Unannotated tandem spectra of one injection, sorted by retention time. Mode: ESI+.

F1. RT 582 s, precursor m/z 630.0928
117.0960 (10.9), 175.1377 (7.6), 313.2021 (6.8), 371.2416 (6.2), 381.2392 (5.9)
389.2545 (15.0), 391.2327 (6.9), 409.2675 (5.6), 410.2604 (6.9), 439.2823 (7.0)
447.2950 (17.9), 449.2759 (5.6), 505.3364 (12.0), 563.3771 (9.9), 621.4178 (10.5)
623.4008 (8.3), 628.1592 (6.2), 630.0914 (100.0)

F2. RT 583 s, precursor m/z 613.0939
117.0960 (71.0), 157.1256 (32.1), 175.1371 (57.7), 313.2029 (39.3), 331.2112 (37.0)
347.2067 (44.7), 388.2454 (31.8), 389.2537 (96.3), 405.2490 (49.3), 417.2655 (40.7)
446.2861 (33.5), 447.2929 (100.0), 463.2910 (46.6), 475.3082 (38.4), 505.3362 (58.2)
521.3308 (41.3), 563.3770 (73.8), 579.3723 (53.0)

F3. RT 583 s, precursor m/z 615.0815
117.0960 (5.2), 133.0902 (2.5), 175.1370 (2.9), 313.2023 (2.9), 331.2106 (3.2)
388.2445 (3.1), 389.2520 (6.5), 405.2476 (3.2), 417.2682 (3.6), 446.2866 (3.6)
447.2936 (8.8), 463.2910 (3.9), 475.3083 (4.1), 504.3273 (2.8), 505.3363 (6.6)
563.3766 (5.5), 579.3691 (3.3), 615.0807 (100.0)

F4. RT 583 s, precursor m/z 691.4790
99.0861 (48.4), 115.0810 (33.7), 117.0959 (100.0), 133.0905 (54.9), 157.1276 (53.0)
175.1369 (77.0), 177.1155 (38.0), 233.1790 (55.4), 389.2483 (59.7), 447.2921 (74.6)
505.3321 (77.4), 563.3755 (73.8), 621.4186 (58.0), 679.4589 (53.5), 687.7884 (44.0)
688.1199 (92.5), 688.4562 (70.2), 688.7906 (38.7)

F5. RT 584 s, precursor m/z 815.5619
117.0958 (5.0), 157.1080 (3.6), 157.1260 (2.8), 175.1376 (4.7), 186.1287 (4.1)
233.1782 (2.7), 389.2536 (7.4), 447.2942 (8.0), 505.3351 (8.1), 563.3763 (7.6)
621.4188 (7.0), 622.4227 (2.6), 679.4611 (6.5), 737.5020 (5.7), 795.5450 (3.8)
813.2278 (3.8), 813.5632 (3.0), 815.5625 (100.0)

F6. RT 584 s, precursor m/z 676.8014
87.0492 (50.0), 117.0956 (100.0), 133.0902 (55.8), 157.1268 (55.7), 175.1378 (58.4)
233.1780 (38.3), 389.2539 (52.2), 419.2621 (42.2), 447.2949 (54.0), 477.3063 (38.7)
505.3348 (42.5), 521.3274 (40.4), 673.4470 (81.4), 673.7811 (84.7), 673.9565 (51.4)
674.1191 (43.8), 674.2087 (49.8), 674.4547 (62.2)

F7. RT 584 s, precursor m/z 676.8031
99.0858 (35.0), 115.0799 (40.2), 117.0960 (100.0), 133.0914 (53.6), 157.1271 (51.5)
175.1372 (57.9), 177.1179 (31.2), 233.1791 (37.3), 389.2543 (42.7), 433.2831 (30.6)
447.2937 (54.2), 505.3365 (46.7), 563.3761 (34.4), 621.4197 (37.7), 673.4470 (57.5)
673.7828 (59.3), 674.2078 (35.2), 674.4551 (47.1)

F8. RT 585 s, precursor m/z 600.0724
117.0960 (4.3), 175.1377 (2.6), 313.2008 (3.3), 331.2094 (2.2), 361.2245 (3.1)
371.2427 (2.9), 389.2541 (6.1), 419.2617 (4.0), 424.2784 (3.1), 447.2975 (6.7)
453.2971 (2.6), 477.3054 (4.0), 482.3183 (3.2), 505.3356 (6.0), 535.3469 (2.4)
563.3774 (4.5), 593.3907 (3.6), 600.0717 (100.0)

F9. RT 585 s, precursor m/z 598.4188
117.0958 (43.5), 175.1371 (49.3), 233.1776 (27.6), 313.2002 (45.0), 361.2232 (35.6)
366.2345 (33.2), 389.2519 (84.6), 419.2628 (56.3), 424.2728 (36.6), 447.2939 (100.0)
453.2968 (44.8), 477.3071 (49.5), 482.3159 (32.9), 505.3369 (64.1), 535.3445 (46.1)
563.3767 (55.4), 593.3906 (49.3), 595.3954 (35.9)

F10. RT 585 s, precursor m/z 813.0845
99.0860 (31.2), 115.0801 (30.6), 117.0960 (99.3), 157.1084 (37.6), 157.1271 (45.3)
175.1376 (95.9), 186.1288 (50.1), 233.1776 (47.1), 331.2124 (32.8), 389.2530 (66.4)
447.2949 (100.0), 505.3362 (94.7), 563.3776 (86.6), 621.4203 (87.3), 622.4214 (32.1)
679.4600 (71.7), 737.5026 (58.8), 795.5457 (39.4)

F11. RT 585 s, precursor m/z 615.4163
117.0953 (8.1), 313.2026 (4.3), 331.2115 (4.2), 351.2294 (3.9), 371.2434 (4.0)
389.2517 (13.6), 405.2468 (6.4), 409.2722 (4.6), 417.2635 (5.8), 438.2929 (4.5)
447.2930 (13.9), 463.2904 (4.5), 475.3094 (5.6), 504.3321 (4.2), 505.3365 (9.7)
563.3776 (10.9), 579.3727 (6.1), 615.4164 (100.0)

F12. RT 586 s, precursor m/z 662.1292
87.0500 (31.0), 89.0659 (38.7), 117.0964 (100.0), 133.0916 (44.5), 157.1262 (42.2)
175.1374 (61.2), 233.1780 (43.4), 389.2540 (46.3), 419.2648 (31.8), 447.2943 (58.0)
505.3365 (52.9), 535.3458 (29.6), 563.3784 (45.6), 621.4214 (45.8), 651.4308 (33.9)
658.7750 (41.2), 659.1086 (54.1), 659.4432 (30.6)

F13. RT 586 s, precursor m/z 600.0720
117.0960 (3.8), 175.1367 (2.4), 313.2007 (2.4), 331.2156 (2.4), 361.2221 (2.8)
389.2546 (6.4), 395.2556 (2.7), 409.2694 (2.1), 419.2647 (4.2), 424.2772 (3.0)
447.2968 (5.6), 477.3021 (3.3), 482.3169 (2.8), 505.3383 (4.8), 535.3460 (3.3)
563.3774 (4.4), 593.3872 (3.8), 600.0722 (100.0)

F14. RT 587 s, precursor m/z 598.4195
117.0965 (58.5), 175.1371 (44.4), 313.2028 (35.5), 331.2129 (31.3), 361.2257 (33.4)
389.2538 (84.1), 395.2561 (31.7), 419.2647 (46.5), 424.2763 (37.6), 447.2964 (100.0)
448.2983 (34.6), 453.2984 (38.5), 477.3047 (50.2), 505.3360 (88.2), 535.3485 (45.2)
563.3765 (64.3), 593.3908 (52.6), 595.3962 (31.6)

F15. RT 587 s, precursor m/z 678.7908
117.0961 (10.9), 133.0907 (5.3), 175.1375 (8.2), 186.1301 (5.2), 363.2024 (5.5)
389.2535 (10.6), 425.2662 (5.7), 447.2962 (13.5), 454.2882 (5.6), 483.3080 (6.8)
505.3383 (11.0), 512.3269 (5.4), 541.3491 (5.3), 563.3773 (10.1), 621.4188 (8.0)
675.4493 (7.2), 675.9513 (7.5), 678.7909 (100.0)

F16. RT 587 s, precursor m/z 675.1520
99.0863 (17.0), 115.0805 (15.5), 117.0964 (37.2), 157.1268 (19.6), 175.1378 (24.4)
389.2527 (25.6), 425.2648 (14.6), 447.2967 (35.6), 454.2871 (20.4), 483.3070 (17.6)
505.3351 (30.1), 512.3281 (15.5), 563.3784 (24.7), 621.4211 (25.6), 653.4098 (22.3)
672.7778 (82.7), 673.1136 (100.0), 673.4470 (62.1)

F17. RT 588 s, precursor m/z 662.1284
99.0861 (35.0), 117.0960 (100.0), 133.0908 (50.2), 157.1274 (35.6), 175.1367 (58.0)
233.1790 (35.9), 377.2169 (41.3), 389.2523 (62.0), 432.2728 (32.6), 433.2800 (36.0)
435.2565 (32.6), 447.2943 (80.5), 505.3340 (62.8), 563.3799 (60.4), 609.3832 (45.8)
621.4205 (60.0), 658.7701 (34.7), 659.1099 (38.3)

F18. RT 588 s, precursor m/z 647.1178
99.0864 (44.5), 115.0810 (38.9), 117.0958 (99.1), 175.1372 (56.6), 361.2192 (42.4)
389.2531 (43.9), 391.2333 (44.5), 439.2783 (41.6), 447.2960 (80.3), 477.3069 (56.6)
505.3402 (59.4), 563.3759 (40.3), 607.4045 (45.6), 621.4205 (44.9), 644.0986 (100.0)
644.4347 (83.7), 644.7653 (67.4), 645.0974 (48.5)

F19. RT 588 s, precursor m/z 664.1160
117.0955 (9.4), 133.0906 (4.8), 151.0903 (4.5), 175.1374 (7.1), 374.2306 (4.3)
377.2173 (5.0), 389.2549 (10.8), 403.2513 (5.1), 432.2738 (6.5), 447.2948 (13.8)
461.2918 (8.0), 490.3143 (5.5), 505.3346 (10.9), 519.3364 (4.9), 563.3763 (7.8)
609.3855 (4.4), 621.4209 (7.2), 664.1152 (100.0)

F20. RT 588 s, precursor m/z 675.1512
117.0964 (27.2), 133.0914 (12.2), 175.1375 (21.4), 233.1791 (13.7), 363.2014 (11.1)
389.2534 (23.6), 447.2957 (29.6), 454.2847 (11.6), 505.3349 (24.9), 512.3257 (11.9)
563.3773 (21.5), 621.4225 (20.3), 649.1057 (15.1), 649.4393 (13.2), 653.4087 (14.5)
672.7776 (89.1), 673.1119 (100.0), 673.4458 (62.9)

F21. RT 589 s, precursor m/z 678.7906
117.0963 (11.1), 175.1380 (8.1), 380.2515 (6.3), 389.2545 (11.7), 409.2702 (6.1)
425.2653 (6.9), 447.2948 (13.7), 454.2856 (6.7), 483.3086 (7.4), 505.3358 (14.3)
512.3289 (5.7), 541.3481 (5.9), 563.3787 (10.3), 621.4199 (10.8), 653.4099 (7.7)
675.4473 (5.6), 675.9543 (6.9), 678.7903 (100.0)

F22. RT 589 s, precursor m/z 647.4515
87.0493 (36.7), 99.0854 (41.9), 117.0962 (100.0), 157.1273 (39.4), 175.1378 (77.1)
233.1783 (42.1), 333.1915 (36.6), 389.2530 (74.6), 447.2944 (89.5), 449.2713 (47.0)
505.3354 (92.1), 507.3147 (39.2), 563.3765 (61.5), 565.3594 (36.5), 621.4172 (72.4)
623.3981 (54.9), 644.4319 (54.0), 644.7684 (36.1)

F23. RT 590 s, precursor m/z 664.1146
117.0960 (8.6), 151.0901 (5.1), 175.1379 (6.6), 377.2162 (5.1), 380.2495 (4.7)
389.2523 (10.0), 403.2502 (6.5), 409.2679 (6.1), 432.2713 (6.6), 435.2584 (5.0)
447.2935 (13.8), 461.2925 (6.9), 490.3137 (7.1), 505.3370 (10.1), 563.3746 (10.1)
609.3819 (5.6), 621.4196 (9.3), 664.1146 (100.0)

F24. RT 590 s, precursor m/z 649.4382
117.0961 (8.8), 175.1362 (6.7), 313.2009 (4.7), 333.1914 (4.4), 381.2410 (5.6)
389.2528 (9.3), 391.2311 (5.5), 410.2609 (5.5), 439.2819 (6.5), 447.2942 (12.3)
449.2746 (4.6), 468.3026 (4.9), 497.3211 (5.3), 505.3363 (8.3), 563.3754 (8.5)
621.4189 (7.3), 623.3956 (6.3), 649.4395 (100.0)

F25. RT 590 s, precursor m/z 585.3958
117.0955 (2.2), 175.1361 (1.6), 331.2106 (1.6), 373.2364 (1.4), 375.2372 (2.4)
389.2528 (4.1), 402.2618 (1.8), 409.2695 (2.2), 431.2854 (3.3), 433.2797 (4.1)
447.2936 (4.9), 460.3007 (3.3), 489.3218 (2.4), 491.3208 (3.0), 505.3362 (4.2)
549.3609 (2.9), 563.3764 (3.1), 585.3951 (100.0)

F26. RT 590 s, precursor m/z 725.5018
87.0503 (34.5), 89.0651 (28.8), 99.0843 (27.7), 115.0807 (45.2), 117.0958 (100.0)
133.0921 (64.7), 157.1276 (44.6), 175.1372 (77.1), 177.1180 (33.2), 233.1784 (42.1)
535.3489 (27.6), 695.4578 (29.8), 711.4486 (30.2), 721.8087 (31.1), 722.1472 (80.7)
722.4819 (86.3), 722.8127 (49.5), 723.1443 (27.8)

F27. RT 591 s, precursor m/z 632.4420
99.0859 (45.4), 115.0808 (44.2), 117.0959 (100.0), 157.1275 (41.2), 175.1369 (51.8)
233.1791 (42.2), 347.2053 (44.3), 389.2532 (99.9), 405.2476 (57.8), 417.2679 (44.2)
447.2950 (91.6), 463.2896 (54.2), 505.3356 (88.8), 563.3787 (83.4), 579.3732 (42.5)
621.4180 (90.1), 629.4238 (59.7), 629.7574 (47.3)

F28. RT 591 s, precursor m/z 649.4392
117.0960 (9.7), 175.1368 (7.6), 313.2018 (5.3), 380.2500 (5.3), 381.2395 (5.5)
389.2538 (11.0), 391.2324 (5.3), 410.2591 (5.5), 439.2793 (8.3), 447.2952 (15.2)
449.2741 (5.6), 468.3017 (6.9), 497.3216 (5.6), 505.3352 (10.4), 563.3763 (10.2)
621.4193 (9.8), 623.3972 (6.7), 649.4384 (100.0)

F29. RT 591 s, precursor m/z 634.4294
117.0954 (4.7), 175.1371 (4.3), 389.2530 (5.5), 405.2466 (3.3), 409.2686 (3.0)
417.2683 (3.3), 446.2872 (3.0), 447.2939 (7.2), 463.2917 (3.4), 505.3351 (5.7)
521.3323 (3.1), 563.3769 (5.0), 579.3752 (3.0), 621.4205 (5.3), 631.4111 (5.0)
631.6638 (5.0), 631.9150 (5.0), 634.4291 (100.0)

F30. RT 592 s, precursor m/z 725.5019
99.0858 (43.0), 115.0806 (33.9), 117.0965 (100.0), 133.0918 (47.5), 157.1283 (48.2)
175.1375 (67.1), 233.1769 (35.6), 389.2520 (30.7), 447.2935 (37.7), 505.3363 (42.3)
563.3772 (44.8), 621.4171 (37.5), 679.4610 (41.7), 721.8086 (90.3), 722.1437 (97.1)
722.4806 (70.4), 722.8109 (41.5), 723.4829 (29.5)

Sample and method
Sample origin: Mus musculus
MS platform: impact
Time: day 90 post-infection
Method: LC-MS C18 positive ESI, maXis Impact
Treatment: Trypanosoma cruzi infection (CL+Luc)
Extract: 50% methanol
Material: feces
Latitude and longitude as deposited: 32.84 N, 117.26 W
Infection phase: post
Health: Chagas disease (infected)
Tags: Chagas, fecal, Trypanosoma cruzi
